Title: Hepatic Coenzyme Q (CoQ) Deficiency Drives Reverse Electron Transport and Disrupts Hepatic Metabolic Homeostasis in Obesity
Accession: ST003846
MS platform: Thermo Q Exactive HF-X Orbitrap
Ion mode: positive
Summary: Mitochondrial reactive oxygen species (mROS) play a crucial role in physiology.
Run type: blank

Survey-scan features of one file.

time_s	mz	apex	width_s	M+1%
1071	188.958	1.5e4	99	-
1071	207.149	1.4e4	51	-
1071	151.087	1.4e4	66	-
1071	181.084	1.3e4	11	-
1071	72.045	1.3e4	13	-
1071	125.071	1.2e4	52	-
1073	261.110	3.0e4	67	-
1073	447.347	1.3e4	8	-
1073	236.128	1.2e4	74	-
1073	239.089	1.1e4	63	-
1074	179.118	3.7e4	25	-
1074	316.189	3.4e4	90	-
1075	152.107	1.6e4	38	-
1075	170.154	1.4e4	138	-
1075	172.133	1.4e4	53	-
1075	142.086	1.1e4	15	-
1077	469.329	1.6e4	8	-
1077	161.108	1.1e4	10	-
1078	307.028	1.3e4	33	-
1078	136.112	1.1e4	11	-
1078	528.199	9.5e3	9	-
1079	302.145	3.2e4	136	-
1079	157.084	3.1e4	72	-
1079	239.128	1.2e4	14	-
1079	401.174	1.2e4	21	-
1081	147.931	4.0e4	114	-
1081	233.202	3.3e4	19	-
1081	187.999	3.2e4	79	-
1081	287.092	2.9e4	173	-
1081	189.998	1.8e4	39	-
1081	302.206	1.5e4	16	-
1081	233.090	9.0e3	20	-
1082	251.056	3.0e4	37	-
1082	192.158	1.4e4	56	-
1083	278.903	3.8e4	85	-
1083	316.082	1.4e4	100	-
1083	155.154	1.0e4	5	-
1084	219.186	3.0e4	24	-
1084	302.103	1.7e4	48	-
1084	180.150	1.3e4	54	-
1084	167.155	8.9e3	5	-
1086	266.173	1.6e4	62	-
1086	190.958	1.6e4	57	-
1086	663.454	1.4e4	9	-
1087	218.937	1.8e4	112	-
1087	244.264	1.4e4	24	-
1087	132.102	1.1e4	16	-
1087	146.948	8.3e3	19	-
1089	133.076	1.7e4	78	-
1089	240.918	1.7e4	32	-
1089	680.481	1.6e4	13	-
1089	223.096	1.5e4	20	-
1089	321.240	1.2e4	36	-
1089	161.165	1.1e4	9	-
1089	193.170	1.1e4	35	-
1090	360.147	1.5e4	44	-
1090	172.989	1.5e4	39	-
1090	101.072	1.3e4	28	-
1090	72.045	1.1e4	13	-
1090	236.864	1.1e4	13	-
1090	349.075	1.0e4	13	-
1090	124.076	1.0e4	21	-
1090	203.184	9.9e3	28	-
1090	206.174	9.7e3	16	-
1090	243.183	9.3e3	10	-
1090	136.076	9.1e3	8	-
1091	138.111	3.1e4	88	-
1091	156.139	2.9e4	124	-
1091	338.870	1.7e4	72	-
1091	121.085	1.4e4	62	-
1091	181.134	6.8e3	11	-
1093	106.066	1.3e4	70	-
1094	382.877	2.6e4	63	-
1094	299.964	1.1e4	14	-
1094	298.930	1.0e4	24	-
1095	215.126	1.4e4	213	-
1095	356.881	1.3e4	43	-
1095	172.147	1.2e4	125	-
1095	346.132	1.2e4	25	-
1095	266.119	9.2e3	15	-
1095	196.181	9.1e3	20	-
1096	315.087	3.1e4	66	-
1096	324.148	1.6e4	41	-
1096	93.022	1.3e4	67	-
1096	351.099	1.2e4	44	-
1096	750.408	1.1e4	15	-
1096	274.910	1.1e4	27	-
1096	116.053	1.0e4	11	-
1096	157.170	9.6e3	18	-
1096	86.097	8.8e3	21	-
1096	182.081	8.5e3	13	-
1096	421.336	8.4e3	35	-
1098	302.940	1.9e4	97	-
1098	101.060	1.2e4	57	-
1098	99.971	9.1e3	7	-
1098	212.165	8.7e3	18	-
1098	141.998	8.2e3	9	-
1099	620.531	1.8e4	24	-
1099	180.063	1.6e4	45	-
1099	224.090	7.6e3	11	-
1100	400.888	2.3e4	63	-
1100	262.192	1.2e4	54	-
1100	286.072	1.1e4	43	-
1100	170.129	1.1e4	16	-
1100	275.928	8.9e3	20	-
1100	110.097	8.5e3	18	-
1100	214.253	6.9e3	11	-
1102	314.342	1.2e4	24	-
1103	619.528	3.7e4	24	-
1103	244.191	1.1e4	16	-
1103	380.917	9.6e3	39	-
1103	131.118	8.6e3	19	-
1104	236.864	7.8e3	9	-
1104	208.181	6.5e3	8	-
1106	109.077	8.7e3	35	-
1107	336.153	9.5e3	23	-
1107	239.071	9.1e3	53	-
1107	132.102	7.4e3	11	-
1108	136.112	1.3e4	70	-
1108	221.898	7.5e3	16	-
1110	166.142	1.1e4	28	-
1110	114.069	1.1e4	26	-
1110	234.197	7.6e3	12	-
1110	116.082	6.6e3	12	-
1111	148.112	1.9e4	66	-
1111	422.870	1.1e4	33	-
1112	336.129	2.0e4	71	-
1112	243.183	1.3e4	15	-
1114	293.103	1.7e4	92	-
1114	396.916	1.5e4	72	-
1114	121.029	1.1e4	23	-
1114	174.160	9.0e3	12	-
1114	277.201	8.7e3	23	-
1114	253.924	6.7e3	11	-
1115	145.015	1.6e4	7	-
1115	196.155	8.2e3	15	-
1115	298.930	7.6e3	18	-
1115	399.251	7.3e3	14	-
1117	134.097	3.0e4	111	-
1117	304.900	2.8e4	93	-
1117	259.191	9.5e3	7	-
1117	258.180	7.6e3	6	-
1117	144.139	7.4e3	16	-
1121	642.604	1.6e4	41	-
1121	212.165	8.1e3	12	-
1121	192.138	7.7e3	20	-
1121	187.126	6.6e3	6	-
1122	140.991	7.6e3	12	-
1122	124.968	7.3e3	12	-
1122	170.129	5.9e3	14	-
1124	322.910	2.7e4	113	-
1124	241.059	1.4e4	93	-
1124	114.069	1.0e4	14	-
1124	187.005	1.0e4	49	-
1124	209.139	9.7e3	32	-
1124	267.172	8.6e3	29	-
1124	184.133	7.9e3	8	-
1124	193.123	6.4e3	11	-
1125	203.184	9.1e3	8	-
1125	97.065	9.1e3	30	-
1125	283.081	8.4e3	27	-
1126	267.886	3.8e4	51	-
1126	145.014	2.1e4	39	-
1126	155.143	1.6e4	75	-
1126	147.013	9.5e3	49	-
1127	178.159	1.1e4	40	-
1127	180.039	9.2e3	15	-
1129	264.955	2.3e4	63	-
1129	275.919	9.1e3	7	-
1129	152.107	8.9e3	12	-
1130	365.873	3.6e4	58	-
1130	164.991	2.6e4	78	-
1130	150.092	1.5e4	116	-
1130	236.910	1.5e4	84	-
1130	358.816	1.0e4	38	-
1130	182.118	9.2e3	21	-
1130	175.090	6.5e3	9	-
1132	147.978	2.6e4	66	-
1132	199.001	1.2e4	22	-
1132	187.006	1.2e4	15	-
1132	356.881	8.2e3	20	-
1132	596.598	7.4e3	11	-
1133	144.950	2.3e4	50	-
1133	150.128	2.0e4	54	-
1133	367.871	1.9e4	51	-
1133	257.073	1.7e4	105	-
1133	415.777	1.3e4	39	-
1133	114.070	1.3e4	15	-
1133	176.127	1.1e4	20	-
1133	145.134	1.1e4	19	-
1133	146.948	1.1e4	47	-
1133	291.253	1.0e4	8	-
1133	112.979	9.2e3	16	-
1133	260.926	9.1e3	28	-
1134	265.887	4.1e4	55	-
1134	180.175	1.6e4	66	-
1134	108.081	1.3e4	17	-
1134	174.987	9.9e3	19	-
1134	442.935	8.0e3	11	-
1135	194.079	3.8e4	85	-
1135	194.118	3.1e4	36	-
1135	145.015	2.2e4	28	-
1135	234.912	1.8e4	58	-
1135	80.949	1.7e4	94	-
1135	196.885	1.6e4	64	-
1135	239.216	1.6e4	23	-
1135	121.085	1.1e4	17	-
1135	283.819	1.1e4	41	-
1135	273.921	1.0e4	50	-
1135	306.914	9.4e3	22	-
1135	144.919	7.9e3	36	-
1137	214.896	2.9e4	63	-
1137	413.779	2.3e4	50	-
1137	140.107	1.9e4	210	-
1137	297.096	1.8e4	55	-
1137	195.172	1.8e4	25	-
1137	354.820	1.7e4	34	-
1137	315.968	1.3e4	47	-
1137	302.103	1.1e4	7	-
1137	147.013	1.0e4	27	-
1137	269.884	9.7e3	31	-
1137	196.181	9.0e3	11	-
1138	330.987	2.7e4	61	-
1138	328.842	1.7e4	30	-
1138	198.186	1.3e4	113	-
1138	225.196	1.3e4	94	-
1138	164.996	9.5e3	9	-
1138	298.111	8.7e3	27	-
1138	156.102	8.1e3	19	-
1138	275.928	7.9e3	15	-
1138	303.904	7.8e3	11	-
1138	293.209	7.8e3	13	-
1138	281.821	7.3e3	23	-
1140	251.186	2.7e4	246	-
1140	356.818	1.9e4	43	-
1140	175.083	1.7e4	96	-
1140	122.970	1.5e4	70	-
1140	72.045	9.9e3	18	-
1140	124.076	8.7e3	12	-
1141	281.083	1.6e4	55	-
1141	144.951	1.6e4	27	-
1141	166.087	1.2e4	9	-
1141	283.263	7.4e3	12	-
1141	131.118	6.5e3	9	-
1142	171.993	2.6e4	46	-
1142	195.073	2.1e4	38	-
1142	195.173	1.8e4	34	-
1142	346.132	1.4e4	85	-
1142	337.129	1.2e4	55	-
1142	117.091	1.1e4	14	-
1142	226.181	9.7e3	15	-
1142	209.165	8.2e3	9	-
1142	145.046	7.9e3	35	-
1144	196.155	1.1e4	28	-
1144	114.114	9.9e3	21	-
1144	702.635	9.3e3	19	-
1145	114.070	1.1e4	20	-
1145	321.914	1.1e4	7	-
1146	275.945	3.1e4	58	-
1146	363.875	2.9e4	54	-
1146	325.849	1.5e4	54	-
1146	180.039	1.4e4	27	-
1146	158.097	1.2e4	58	-
1146	707.591	9.2e3	14	-
1148	328.989	3.3e4	63	-
1148	294.228	2.0e4	48	-
1148	227.176	1.8e4	38	-
1148	195.074	1.7e4	16	-
1148	259.908	9.2e3	8	-
1148	192.158	8.9e3	24	-
1148	193.123	8.6e3	11	-
1148	266.120	8.2e3	21	-
1149	240.181	2.8e4	115	-
1149	101.116	1.9e4	7	-
1149	257.304	1.7e4	54	-
1149	161.108	1.4e4	124	-
1149	433.936	1.0e4	31	-
1149	224.891	1.0e4	34	-
1150	323.851	1.3e4	51	-
1150	346.947	1.2e4	35	-
1150	275.095	1.2e4	6	-
1150	116.986	1.0e4	15	-
1150	399.252	8.9e3	11	-
1152	155.155	1.2e4	65	-
1152	115.089	1.2e4	26	-
1152	174.113	1.0e4	44	-
1152	213.020	7.8e3	14	-
1153	164.996	1.3e4	40	-
1153	185.081	9.6e3	11	-
1153	176.127	8.7e3	11	-
1153	195.150	7.6e3	9	-
1153	168.150	7.4e3	12	-
1154	173.992	1.3e4	47	-
1154	114.070	1.2e4	26	-
1154	411.781	1.2e4	49	-
1156	338.164	9.6e3	20	-
1157	154.947	3.7e4	101	-
1157	186.996	1.3e4	12	-
1157	153.101	1.3e4	50	-
1157	317.967	1.2e4	46	-
1157	106.066	1.2e4	11	-
1157	193.170	1.1e4	11	-
1157	228.196	9.7e3	15	-
1157	187.005	9.0e3	14	-
1157	450.341	8.4e3	13	-
1157	195.024	8.0e3	22	-
1157	344.893	7.4e3	9	-
1158	284.207	2.1e4	53	-
1158	477.311	1.6e4	35	-
1158	229.236	1.4e4	196	-
1158	254.180	1.3e4	12	-
1158	127.076	1.1e4	30	-
1158	329.206	1.0e4	12	-
1158	209.139	9.2e3	22	-
1158	72.045	8.2e3	13	-
1160	164.144	1.3e4	124	-
1160	422.870	1.1e4	46	-
1160	189.998	1.0e4	12	-
1160	182.082	8.9e3	11	-
1160	261.906	8.4e3	8	-
1160	564.360	8.4e3	23	-
1161	241.156	2.9e4	55	-
1161	238.864	1.6e4	27	-
1161	272.186	1.5e4	178	-
1161	252.123	1.1e4	19	-
1161	291.253	1.1e4	21	-
1161	113.921	9.6e3	53	-
1161	78.956	8.9e3	23	-
1161	364.143	8.7e3	11	-
1161	279.094	8.4e3	35	-
1163	219.900	1.2e4	14	-
1163	259.191	1.2e4	58	-
1163	79.019	1.2e4	20	-
1163	193.144	1.2e4	49	-
1163	115.088	1.0e4	48	-
1163	279.890	9.4e3	21	-
1163	271.098	8.0e3	11	-
1163	145.134	7.9e3	8	-
1164	341.873	2.1e4	46	-
1164	195.173	2.1e4	40	-
1164	213.153	2.1e4	143	-
1164	258.180	1.4e4	173	-
1164	372.231	1.3e4	117	-
1164	702.635	1.3e4	12	-
1164	159.008	9.7e3	16	-
1164	220.181	8.4e3	19	-
1164	181.170	8.3e3	30	-
1164	277.891	7.3e3	16	-
1164	154.134	6.5e3	12	-
1165	236.864	1.8e4	21	-
1165	239.218	1.4e4	23	-
1165	110.097	1.1e4	60	-
1165	195.150	9.5e3	9	-
1165	239.071	8.7e3	19	-
1165	170.118	8.5e3	19	-
1165	344.114	7.3e3	14	-
1166	178.116	3.4e4	169	-
1166	111.922	2.2e4	91	-
1166	242.157	1.2e4	96	-
1166	125.091	7.3e3	8	-
1168	288.290	2.3e4	17	-
1168	239.082	2.0e4	70	-
1168	343.871	1.1e4	15	-
1168	153.101	1.1e4	70	-
1168	116.053	1.1e4	11	-
1168	244.191	1.0e4	55	-
1168	415.254	9.4e3	55	-
1168	351.100	8.8e3	14	-
1168	149.108	7.6e3	11	-
1168	109.102	7.5e3	10	-
1170	158.097	1.2e4	123	-
1170	275.095	1.2e4	62	-
1170	225.110	1.0e4	16	-
1170	107.967	9.6e3	35	-
1170	128.071	9.5e3	15	-
1172	157.170	1.9e4	46	-
1172	182.191	1.4e4	102	-
1172	101.060	1.1e4	15	-
1173	206.118	2.5e4	139	-
1173	280.975	1.0e4	11	-
1173	209.165	9.0e3	19	-
1173	210.074	8.9e3	8	-
1173	259.062	8.4e3	17	-
1175	200.023	2.3e4	22	-
1175	167.155	1.5e4	67	-
1175	178.159	1.2e4	32	-
1175	170.129	1.1e4	31	-
1175	183.025	8.8e3	16	-
1175	364.143	7.8e3	28	-
1175	195.223	7.4e3	11	-
1175	293.103	7.0e3	15	-
1175	263.056	7.0e3	8	-
1176	194.118	2.9e4	26	-
1176	152.107	1.2e4	7	-
1176	97.066	1.2e4	16	-
1176	187.127	9.5e3	10	-
1176	302.145	8.7e3	19	-
1177	624.630	1.7e4	77	-
1177	144.064	1.0e4	28	-
1177	206.155	9.6e3	10	-
